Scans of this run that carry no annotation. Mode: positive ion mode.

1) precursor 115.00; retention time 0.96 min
vs [over 50%] at m/z 63.9972 65.0377 72.9364 91.0532 98.9830.
s [15 to 50%] at m/z 62.9283 62.9895 72.0437 77.0379 95.0480.

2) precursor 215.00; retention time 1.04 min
vs [over 50%] at m/z 80.0486.
s [15 to 50%] at m/z 101.0788.
m [4 to 15%] at m/z 73.0838 81.0555 180.1201.
w [up to 4%] at m/z 81.0516 100.0727 118.0648 146.0605 164.0921.

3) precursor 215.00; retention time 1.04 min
vs [over 50%] at m/z 80.0486.
s [15 to 50%] at m/z 101.0777.
m [4 to 15%] at m/z 73.0831 120.0426 164.0921 180.1201.
w [up to 4%] at m/z 81.0516 81.0555 118.0648 121.0502.

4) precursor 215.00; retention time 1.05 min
vs [over 50%] at m/z 80.0486.
s [15 to 50%] at m/z 101.0777.
m [4 to 15%] at m/z 73.0831 112.8949 120.0426 121.0502 164.0921 180.1201 202.0754.
w [up to 4%] at m/z 91.0532.

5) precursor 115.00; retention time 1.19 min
vs [over 50%] at m/z 63.9972 65.0377 91.0532 95.0480.
s [15 to 50%] at m/z 72.0437 72.9364 77.0379 79.0537 80.0486 98.9830.

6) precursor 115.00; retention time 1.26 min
vs [over 50%] at m/z 65.0377 91.0532.
s [15 to 50%] at m/z 63.9972 72.9364 77.0379 79.0537 86.0589 95.0480 98.9830 105.0437.

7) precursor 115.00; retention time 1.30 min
vs [over 50%] at m/z 65.0377 91.0532.
s [15 to 50%] at m/z 63.9972 77.0379 79.0537 86.0589 95.0480 98.9830 106.0521.
m [4 to 15%] at m/z 80.0486.

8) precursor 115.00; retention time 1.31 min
vs [over 50%] at m/z 65.0377 91.0532.
s [15 to 50%] at m/z 63.9972 77.0379 79.0408 86.0589 95.0480 98.9830 105.0437.
m [4 to 15%] at m/z 79.0537.

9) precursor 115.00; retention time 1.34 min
vs [over 50%] at m/z 65.0377 91.0532.
s [15 to 50%] at m/z 95.0480.
m [4 to 15%] at m/z 63.9972 77.0379 79.0408 92.0569 98.9830 105.0437 106.0521.

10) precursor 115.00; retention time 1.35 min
vs [over 50%] at m/z 65.0377 91.0532.
s [15 to 50%] at m/z 95.0480.
m [4 to 15%] at m/z 63.0222 63.9972 77.0379 79.0408 79.0537 98.9830 106.0521.

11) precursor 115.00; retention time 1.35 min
vs [over 50%] at m/z 65.0383 91.0532.
m [4 to 15%] at m/z 63.0222 63.9972 77.0379 79.0408 92.0569 95.0480 98.9830 106.0521.

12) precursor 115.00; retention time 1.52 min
vs [over 50%] at m/z 77.0379 79.0537 91.0410 95.0480.
s [15 to 50%] at m/z 63.0222 63.9972 65.0377 91.0532 105.0437 106.0638.

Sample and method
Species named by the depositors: Water
Material: river water passive sampler extract
Method: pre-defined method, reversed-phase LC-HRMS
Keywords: Network
